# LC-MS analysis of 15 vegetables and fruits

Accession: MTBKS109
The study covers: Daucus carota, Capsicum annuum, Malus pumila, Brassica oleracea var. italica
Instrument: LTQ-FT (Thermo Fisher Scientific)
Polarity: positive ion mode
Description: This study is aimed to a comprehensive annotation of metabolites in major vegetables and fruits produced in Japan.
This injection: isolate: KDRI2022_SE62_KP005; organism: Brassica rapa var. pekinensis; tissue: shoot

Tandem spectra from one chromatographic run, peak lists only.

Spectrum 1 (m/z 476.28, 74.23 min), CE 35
335.23 | 100.0; 458.17 | 3.4

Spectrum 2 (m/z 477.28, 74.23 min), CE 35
336.22 | 100.0; 335.25 | 26.0; 459.22 | 4.2

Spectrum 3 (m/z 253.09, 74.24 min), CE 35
151.01 | 100.0; 151.97 | 90.9; 236.04 | 84.3; 206.03 | 44.7; 239.02 | 31.5; 253.12 | 28.9; 226.06 | 17.5; 129.97 | 14.6; 218.14 | 11.0; 129.19 | 10.8

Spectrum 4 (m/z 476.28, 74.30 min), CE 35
335.25 | 100.0; 458.14 | 4.6

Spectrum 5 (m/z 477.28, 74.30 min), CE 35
336.24 | 100.0; 335.27 | 61.6; 459.28 | 4.9; 458.21 | 2.9

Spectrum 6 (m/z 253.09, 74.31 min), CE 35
150.93 | 100.0; 152.01 | 88.9; 236.08 | 78.3; 205.98 | 30.8; 253.11 | 28.2; 239.07 | 20.1; 226.08 | 14.2; 129.96 | 12.8; 217.99 | 12.3; 152.94 | 9.7

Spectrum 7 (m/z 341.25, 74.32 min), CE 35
325.21 | 100.0; 307.28 | 4.2

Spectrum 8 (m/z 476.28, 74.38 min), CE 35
336.26 | 100.0; 335.41 | 39.6; 459.20 | 4.0

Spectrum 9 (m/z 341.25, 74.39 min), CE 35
325.24 | 100.0; 307.30 | 4.7

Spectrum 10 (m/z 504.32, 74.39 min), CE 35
486.26 | 100.0; 487.18 | 31.1; 184.05 | 29.5; 468.45 | 18.8; 325.01 | 17.2; 320.52 | 15.6; 427.06 | 13.4; 454.72 | 13.0; 469.43 | 12.7; 305.19 | 12.5

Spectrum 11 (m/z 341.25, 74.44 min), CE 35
325.21 | 100.0; 307.28 | 5.1

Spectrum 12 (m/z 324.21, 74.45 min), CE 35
268.09 | 100.0; 212.04 | 3.3

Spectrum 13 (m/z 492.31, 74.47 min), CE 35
474.33 | 100.0; 184.05 | 40.9; 475.28 | 4.9; 436.75 | 2.5

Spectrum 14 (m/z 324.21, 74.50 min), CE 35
268.15 | 100.0; 212.10 | 2.9

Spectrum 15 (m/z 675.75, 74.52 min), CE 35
657.11 | 100.0; 613.96 | 90.0; 369.35 | 60.1; 543.20 | 48.3; 273.23 | 44.5; 412.28 | 42.9; 621.44 | 41.8; 398.18 | 41.1; 659.19 | 40.0; 640.15 | 39.0

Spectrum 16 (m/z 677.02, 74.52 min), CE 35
658.18 | 100.0; 641.52 | 99.4; 648.97 | 69.3; 659.31 | 46.9; 499.64 | 43.2; 601.15 | 39.3; 640.38 | 37.8; 621.59 | 32.7; 643.43 | 28.7; 628.81 | 26.5

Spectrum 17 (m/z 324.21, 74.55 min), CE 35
268.08 | 100.0; 212.00 | 4.3

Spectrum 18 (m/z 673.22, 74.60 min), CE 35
636.82 | 100.0; 655.41 | 63.6; 654.65 | 49.0; 626.95 | 42.9; 664.50 | 40.8; 435.38 | 36.5; 250.97 | 36.0; 613.53 | 31.4; 628.54 | 31.2; 455.84 | 27.1

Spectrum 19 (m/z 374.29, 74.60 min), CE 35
356.18 | 100.0; 357.22 | 34.1; 333.05 | 28.6; 345.12 | 24.6; 325.12 | 19.1; 312.34 | 18.8; 240.96 | 18.6; 320.11 | 18.0; 284.20 | 17.9; 364.79 | 14.2

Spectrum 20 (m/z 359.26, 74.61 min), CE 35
341.18 | 100.0; 323.19 | 12.0; 265.26 | 9.2; 247.26 | 8.0; 313.15 | 5.0; 251.32 | 4.2; 305.33 | 3.5; 205.09 | 3.3; 134.99 | 3.2; 342.12 | 2.7

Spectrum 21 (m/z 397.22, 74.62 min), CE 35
379.25 | 100.0; 380.35 | 13.8; 353.06 | 6.8; 365.10 | 6.8; 309.40 | 6.7; 361.31 | 6.0; 391.05 | 5.9; 351.62 | 5.9; 253.11 | 5.7; 295.12 | 5.6

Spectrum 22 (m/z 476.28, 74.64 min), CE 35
335.26 | 100.0; 458.17 | 3.8

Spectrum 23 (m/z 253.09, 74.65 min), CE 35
235.99 | 100.0; 205.97 | 64.9; 151.99 | 56.0; 150.96 | 53.0; 218.14 | 13.7; 239.13 | 12.5; 226.07 | 9.5; 198.08 | 9.4; 253.09 | 7.6; 129.88 | 6.6

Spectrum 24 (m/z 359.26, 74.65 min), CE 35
341.15 | 100.0; 251.23 | 15.8; 323.23 | 10.6; 265.29 | 6.4; 247.10 | 6.2; 313.27 | 3.0; 327.79 | 2.9; 254.64 | 2.7; 187.03 | 2.4; 289.36 | 2.4

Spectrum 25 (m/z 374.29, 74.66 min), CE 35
356.16 | 100.0; 240.82 | 32.8; 357.08 | 26.6; 338.28 | 22.4; 246.08 | 22.4; 333.28 | 21.5; 342.75 | 20.1; 312.41 | 18.2; 339.17 | 17.8; 327.95 | 16.1

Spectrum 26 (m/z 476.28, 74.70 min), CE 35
335.27 | 100.0; 458.26 | 4.7

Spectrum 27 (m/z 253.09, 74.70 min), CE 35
236.05 | 100.0; 150.87 | 98.7; 151.94 | 96.3; 205.93 | 56.3; 253.01 | 40.6; 218.14 | 24.1; 238.98 | 17.2; 225.98 | 15.2; 128.87 | 11.0; 129.91 | 10.9

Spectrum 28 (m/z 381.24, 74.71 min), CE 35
363.25 | 100.0; 346.34 | 40.7; 364.27 | 36.0; 328.22 | 33.6; 311.26 | 8.2; 329.27 | 5.6; 233.97 | 2.1

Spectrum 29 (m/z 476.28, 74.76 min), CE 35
335.23 | 100.0; 458.16 | 7.4

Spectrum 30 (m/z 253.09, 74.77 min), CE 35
236.03 | 100.0; 206.01 | 53.6; 150.99 | 52.1; 151.94 | 37.4; 239.06 | 15.6; 217.99 | 14.6; 226.08 | 14.0; 198.00 | 10.1; 152.97 | 9.6; 253.15 | 7.1

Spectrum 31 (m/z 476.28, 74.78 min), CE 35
336.23 | 100.0; 335.22 | 14.2; 459.19 | 9.4

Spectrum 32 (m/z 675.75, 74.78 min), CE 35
513.45 | 100.0; 657.16 | 51.7; 514.44 | 32.1; 625.54 | 19.8; 375.14 | 18.2; 640.47 | 16.4; 614.98 | 15.0; 574.99 | 14.8; 517.35 | 13.7; 658.19 | 12.3

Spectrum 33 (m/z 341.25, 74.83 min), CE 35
325.21 | 100.0; 307.29 | 3.4

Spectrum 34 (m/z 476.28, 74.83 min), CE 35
336.23 | 100.0; 459.13 | 25.2; 335.17 | 17.8

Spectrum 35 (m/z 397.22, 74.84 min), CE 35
379.22 | 100.0; 337.49 | 6.7; 378.37 | 5.0; 295.15 | 4.5; 311.44 | 4.5; 351.24 | 4.5; 208.94 | 4.1; 354.82 | 4.0; 387.83 | 3.9; 316.00 | 3.8

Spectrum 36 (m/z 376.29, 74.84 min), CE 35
341.08 | 100.0; 358.98 | 61.3; 358.25 | 49.8; 334.72 | 21.8; 327.19 | 20.1; 332.62 | 12.5; 345.25 | 11.9; 255.88 | 10.5; 319.04 | 10.2; 163.20 | 10.1

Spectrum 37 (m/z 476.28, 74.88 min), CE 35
336.21 | 100.0; 459.20 | 61.2; 335.25 | 19.8; 458.53 | 10.9; 416.19 | 5.5; 262.05 | 2.1

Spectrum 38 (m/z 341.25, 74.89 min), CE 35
325.28 | 100.0; 307.16 | 3.9

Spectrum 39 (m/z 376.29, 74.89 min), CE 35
358.98 | 100.0; 341.11 | 82.2; 313.23 | 32.1; 358.00 | 27.8; 359.62 | 17.9; 140.90 | 15.6; 274.31 | 15.1; 284.24 | 15.0; 176.29 | 14.6; 340.02 | 13.8

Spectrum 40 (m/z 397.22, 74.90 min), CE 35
379.19 | 100.0; 351.39 | 7.4; 380.41 | 5.5; 336.98 | 4.4; 339.36 | 4.4; 267.52 | 3.5; 253.15 | 3.4; 167.25 | 3.0; 311.00 | 3.0; 303.30 | 2.9

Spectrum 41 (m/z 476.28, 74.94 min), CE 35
460.21 | 100.0; 337.34 | 59.9; 459.42 | 21.1; 335.25 | 17.5; 336.26 | 16.9; 417.37 | 9.5; 458.21 | 5.5; 263.13 | 3.7; 261.22 | 3.0; 349.42 | 2.4

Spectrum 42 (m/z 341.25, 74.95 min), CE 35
325.19 | 100.0; 307.30 | 4.1

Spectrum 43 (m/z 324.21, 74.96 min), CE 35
268.09 | 100.0; 212.11 | 3.1

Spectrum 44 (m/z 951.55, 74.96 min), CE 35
476.21 | 100.0; 458.35 | 27.8; 933.36 | 13.9; 473.25 | 12.8; 441.27 | 11.2; 776.95 | 9.4; 919.80 | 8.9; 872.47 | 6.6; 834.91 | 5.9; 710.01 | 5.6

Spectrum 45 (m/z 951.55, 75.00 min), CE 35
476.19 | 100.0; 335.17 | 11.3; 458.23 | 11.1; 889.36 | 11.0; 933.24 | 9.3; 712.15 | 4.7; 908.58 | 4.1; 872.40 | 3.0; 890.47 | 2.5; 633.16 | 2.1

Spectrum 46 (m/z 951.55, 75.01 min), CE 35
476.22 | 100.0; 477.25 | 48.0; 914.54 | 7.9; 335.08 | 5.6; 933.38 | 4.5; 520.33 | 4.2; 457.92 | 3.8; 936.01 | 3.5; 934.69 | 3.3; 304.47 | 3.0

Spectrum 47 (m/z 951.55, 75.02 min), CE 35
477.41 | 100.0; 476.24 | 79.8; 459.17 | 19.4; 909.45 | 18.9; 713.40 | 18.5; 478.34 | 17.4; 458.20 | 16.1; 336.80 | 14.5; 460.21 | 13.8; 789.07 | 12.3

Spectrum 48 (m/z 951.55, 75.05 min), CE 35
476.18 | 100.0; 458.16 | 15.9; 335.28 | 10.3; 932.52 | 2.2

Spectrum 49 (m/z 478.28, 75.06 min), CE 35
460.27 | 100.0; 337.34 | 64.0; 336.29 | 29.9; 459.41 | 27.6; 335.26 | 18.3; 417.27 | 7.6; 458.19 | 5.3; 416.24 | 5.1; 261.19 | 2.8; 263.23 | 2.4

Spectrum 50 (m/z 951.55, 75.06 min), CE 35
476.23 | 100.0; 477.29 | 54.9; 335.33 | 23.7; 459.30 | 17.3; 865.53 | 12.7; 458.14 | 12.1; 385.07 | 5.6; 849.65 | 5.2; 469.41 | 4.2; 644.17 | 3.7

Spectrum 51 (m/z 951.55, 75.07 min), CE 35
477.29 | 100.0; 476.21 | 71.4; 478.25 | 52.0; 335.44 | 30.2; 336.39 | 22.7; 459.25 | 21.9; 907.37 | 20.3; 823.50 | 18.4; 910.56 | 18.2; 729.31 | 16.0

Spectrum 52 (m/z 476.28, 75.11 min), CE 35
458.16 | 100.0; 335.32 | 72.2; 415.26 | 10.2; 261.26 | 5.4

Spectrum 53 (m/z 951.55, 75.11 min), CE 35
476.23 | 100.0; 477.20 | 67.5; 335.28 | 17.1; 459.25 | 9.3; 458.24 | 7.4; 881.66 | 6.1; 704.46 | 5.5; 691.83 | 4.6; 715.27 | 4.4; 415.05 | 3.8

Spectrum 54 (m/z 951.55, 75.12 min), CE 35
477.18 | 100.0; 478.31 | 74.8; 476.24 | 72.9; 457.93 | 17.4; 722.84 | 15.3; 458.85 | 13.7; 415.20 | 12.5; 907.35 | 10.9; 475.55 | 10.7; 919.35 | 10.4

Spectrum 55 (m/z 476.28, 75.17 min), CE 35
458.14 | 100.0; 335.33 | 71.1; 415.25 | 10.5; 261.25 | 6.1; 243.17 | 2.2; 433.19 | 2.0

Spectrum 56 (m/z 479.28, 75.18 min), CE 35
461.23 | 100.0; 338.22 | 46.6; 336.30 | 21.6; 337.21 | 14.8; 460.47 | 14.2; 459.33 | 9.4; 418.15 | 8.1; 335.36 | 5.3; 417.30 | 2.7; 435.93 | 2.5

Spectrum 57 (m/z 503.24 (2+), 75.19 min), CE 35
469.27 | 100.0; 530.13 | 80.5; 476.18 | 69.3; 529.09 | 32.0; 468.42 | 20.3; 458.18 | 16.7; 944.28 | 11.9; 943.18 | 9.6; 472.69 | 6.1; 442.13 | 4.8

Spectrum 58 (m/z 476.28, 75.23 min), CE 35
458.18 | 100.0; 335.32 | 74.0; 415.25 | 8.8; 261.24 | 4.4; 243.25 | 2.6; 304.31 | 2.1

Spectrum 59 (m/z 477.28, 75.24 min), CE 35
459.20 | 100.0; 336.32 | 73.1; 458.23 | 67.7; 335.26 | 61.4; 416.19 | 10.2; 415.20 | 9.8; 262.16 | 4.4; 261.12 | 4.4; 244.29 | 2.8; 243.24 | 2.3

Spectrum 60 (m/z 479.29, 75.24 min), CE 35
461.26 | 100.0; 338.31 | 47.1; 336.23 | 27.7; 460.40 | 17.2; 337.26 | 16.1; 459.25 | 11.6; 418.26 | 7.7; 335.15 | 6.3; 262.11 | 2.9; 244.27 | 2.5

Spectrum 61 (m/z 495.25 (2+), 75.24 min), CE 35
928.27 | 100.0; 946.34 | 31.1; 453.20 | 20.6; 867.44 | 18.5; 514.06 | 14.9; 476.20 | 13.7; 929.38 | 9.7; 434.35 | 7.5; 464.73 | 4.0; 443.14 | 3.6

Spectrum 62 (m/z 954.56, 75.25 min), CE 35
477.26 | 100.0; 478.24 | 90.5; 476.46 | 84.8; 564.40 | 34.2; 458.08 | 21.6; 855.45 | 18.6; 900.37 | 17.5; 319.23 | 14.3; 459.65 | 10.9; 551.87 | 7.6

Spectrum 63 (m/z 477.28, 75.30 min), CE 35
459.20 | 100.0; 336.23 | 76.5; 458.35 | 47.7; 335.24 | 43.0; 416.30 | 8.4; 415.46 | 5.8; 262.32 | 5.0; 261.12 | 3.1; 244.17 | 2.6; 434.23 | 2.1

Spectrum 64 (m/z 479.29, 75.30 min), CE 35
461.16 | 100.0; 338.33 | 51.1; 336.26 | 28.9; 460.30 | 23.8; 337.24 | 14.9; 459.06 | 10.3; 418.21 | 7.8; 335.31 | 5.9; 419.37 | 2.6; 262.14 | 2.6

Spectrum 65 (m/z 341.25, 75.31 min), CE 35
325.20 | 100.0; 307.18 | 4.4; 247.20 | 2.7; 249.09 | 2.6

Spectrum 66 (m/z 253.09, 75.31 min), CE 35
236.00 | 100.0; 206.02 | 48.4; 151.87 | 44.5; 150.87 | 35.6; 217.96 | 20.5; 239.12 | 8.4; 176.09 | 7.0; 209.97 | 6.8; 226.11 | 6.0; 129.83 | 4.8

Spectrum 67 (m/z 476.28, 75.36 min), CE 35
459.31 | 100.0; 336.26 | 81.1; 458.30 | 49.1; 335.28 | 43.6; 416.27 | 11.7; 261.12 | 5.2; 262.17 | 5.2; 415.21 | 3.9; 305.37 | 2.4

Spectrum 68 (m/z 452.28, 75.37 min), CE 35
311.31 | 100.0; 317.19 | 13.2; 397.10 | 12.9; 434.17 | 7.2; 193.07 | 2.5

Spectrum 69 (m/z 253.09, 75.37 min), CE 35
236.04 | 100.0; 151.92 | 59.0; 205.96 | 49.7; 150.90 | 47.4; 239.04 | 23.3; 253.06 | 23.2; 225.90 | 22.0; 218.06 | 21.3; 175.96 | 11.6; 130.01 | 10.0

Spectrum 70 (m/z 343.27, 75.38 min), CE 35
325.23 | 100.0; 307.26 | 3.9

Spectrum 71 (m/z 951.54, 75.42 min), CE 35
476.23 | 100.0; 458.18 | 7.1; 932.93 | 5.6; 784.20 | 3.1; 626.52 | 2.4; 891.61 | 2.4; 571.15 | 2.0

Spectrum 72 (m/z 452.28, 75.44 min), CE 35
311.29 | 100.0; 317.15 | 22.3; 397.20 | 12.4; 434.14 | 5.6; 192.83 | 5.0; 442.84 | 2.2; 334.36 | 2.2

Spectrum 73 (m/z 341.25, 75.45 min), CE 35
325.21 | 100.0; 307.18 | 3.4

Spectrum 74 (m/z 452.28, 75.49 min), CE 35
311.27 | 100.0; 434.13 | 7.0; 317.28 | 2.0

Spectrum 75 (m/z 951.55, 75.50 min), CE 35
476.07 | 100.0; 458.19 | 13.7; 871.39 | 8.6; 913.48 | 6.5; 749.09 | 5.7; 759.44 | 5.5; 889.58 | 5.4; 335.21 | 4.7; 626.32 | 4.4; 474.48 | 3.9

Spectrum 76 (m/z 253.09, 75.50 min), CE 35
235.99 | 100.0; 206.03 | 59.9; 151.88 | 47.5; 150.85 | 34.8; 217.90 | 21.6; 253.19 | 14.1; 239.02 | 11.2; 176.01 | 8.9; 225.89 | 8.2; 128.92 | 8.0

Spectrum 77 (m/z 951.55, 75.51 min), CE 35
477.12 | 100.0; 476.23 | 87.1; 458.30 | 69.8; 912.51 | 59.6; 772.50 | 34.7; 779.28 | 29.3; 875.35 | 20.1; 581.43 | 19.0; 569.43 | 18.9; 934.05 | 17.0

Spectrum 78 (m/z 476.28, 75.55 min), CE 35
460.24 | 100.0; 337.31 | 56.0; 459.61 | 21.2; 336.20 | 18.4; 335.23 | 12.9; 458.24 | 4.7; 263.17 | 4.6; 417.32 | 4.0; 415.52 | 2.9; 435.33 | 2.8

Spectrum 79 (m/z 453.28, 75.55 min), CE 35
312.32 | 100.0; 311.37 | 20.2; 435.19 | 8.7; 317.24 | 5.7; 192.96 | 2.9; 397.08 | 2.7

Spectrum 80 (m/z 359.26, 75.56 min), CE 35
341.26 | 100.0; 251.27 | 16.7; 265.42 | 8.7; 323.08 | 8.2; 284.99 | 7.5; 247.43 | 3.7; 321.96 | 3.1; 317.25 | 2.8; 211.13 | 2.6; 342.36 | 2.4

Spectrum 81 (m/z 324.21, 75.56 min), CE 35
268.13 | 100.0; 212.05 | 3.3

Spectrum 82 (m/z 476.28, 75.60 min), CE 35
458.24 | 100.0; 335.23 | 79.3; 415.19 | 9.0; 261.16 | 5.6; 243.21 | 2.8

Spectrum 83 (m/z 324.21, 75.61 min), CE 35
268.11 | 100.0; 212.10 | 4.1

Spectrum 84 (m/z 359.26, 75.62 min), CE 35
341.18 | 100.0; 251.26 | 16.8; 265.34 | 8.4; 323.17 | 7.2; 317.72 | 5.8; 197.05 | 4.1; 233.28 | 3.3; 247.28 | 3.2; 122.93 | 2.8; 349.70 | 2.5

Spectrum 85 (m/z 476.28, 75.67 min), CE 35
458.18 | 100.0; 335.26 | 95.7; 415.28 | 8.8; 261.15 | 6.5; 243.12 | 3.3

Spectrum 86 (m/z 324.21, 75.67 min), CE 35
268.08 | 100.0; 212.01 | 3.0

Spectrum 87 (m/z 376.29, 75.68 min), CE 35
359.11 | 100.0; 358.06 | 76.1; 341.25 | 52.5; 327.25 | 34.8; 340.54 | 15.3; 356.97 | 14.5; 241.12 | 13.1; 251.21 | 11.9; 329.96 | 11.6; 355.39 | 11.3

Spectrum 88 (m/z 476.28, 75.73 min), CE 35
335.27 | 100.0; 458.16 | 98.9; 415.29 | 9.1; 261.24 | 5.2; 304.34 | 2.7

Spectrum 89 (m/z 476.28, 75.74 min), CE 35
459.22 | 100.0; 336.29 | 72.1; 335.29 | 18.1; 416.08 | 6.7; 262.19 | 4.7; 261.16 | 3.2

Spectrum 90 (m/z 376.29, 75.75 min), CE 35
359.20 | 100.0; 358.20 | 87.0; 341.22 | 76.6; 327.35 | 40.5; 313.10 | 25.5; 275.79 | 18.1; 330.48 | 15.9; 251.17 | 13.3; 195.21 | 12.7; 249.91 | 11.2

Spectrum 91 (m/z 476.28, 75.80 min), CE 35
459.14 | 100.0; 336.26 | 77.2; 335.36 | 13.3; 416.22 | 6.8; 262.17 | 2.8; 243.38 | 2.0

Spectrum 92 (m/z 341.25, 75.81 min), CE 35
325.22 | 100.0; 307.18 | 3.2

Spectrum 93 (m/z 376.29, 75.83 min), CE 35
358.19 | 100.0; 341.11 | 64.2; 359.06 | 59.5; 327.14 | 16.3; 340.45 | 15.4; 335.00 | 14.3; 339.57 | 10.9; 118.93 | 8.8; 172.36 | 6.2; 134.07 | 6.2

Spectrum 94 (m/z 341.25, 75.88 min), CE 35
325.16 | 100.0; 307.30 | 4.2

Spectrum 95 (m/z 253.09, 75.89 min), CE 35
236.02 | 100.0; 205.96 | 57.0; 150.89 | 46.1; 151.95 | 31.5; 218.05 | 24.8; 239.03 | 14.2; 175.90 | 10.9; 253.08 | 9.5; 188.00 | 8.6; 226.13 | 8.5

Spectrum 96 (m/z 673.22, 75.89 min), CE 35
654.35 | 100.0; 531.18 | 47.9; 655.59 | 41.7; 532.20 | 39.0; 572.01 | 33.0; 638.39 | 31.1; 385.62 | 23.4; 483.24 | 18.9; 526.47 | 18.2; 448.48 | 17.8

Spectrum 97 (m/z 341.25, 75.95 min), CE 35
325.22 | 100.0; 307.29 | 3.1

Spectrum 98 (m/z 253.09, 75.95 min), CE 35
235.99 | 100.0; 206.00 | 50.5; 151.89 | 27.3; 150.90 | 26.6; 217.94 | 18.8; 239.02 | 9.6; 226.13 | 7.7; 129.97 | 6.3; 175.94 | 5.7; 145.97 | 4.7

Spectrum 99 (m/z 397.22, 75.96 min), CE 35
379.22 | 100.0; 339.20 | 5.7; 343.34 | 5.3; 361.21 | 5.1; 255.27 | 5.1; 208.95 | 4.8; 297.26 | 4.4; 380.42 | 4.2; 267.15 | 3.6; 279.38 | 3.1

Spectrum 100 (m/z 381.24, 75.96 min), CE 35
363.17 | 100.0; 364.30 | 18.0; 346.22 | 8.5; 339.76 | 5.2; 237.18 | 4.4; 335.21 | 3.1; 371.68 | 2.8; 321.15 | 2.4; 235.22 | 2.1; 329.34 | 2.1
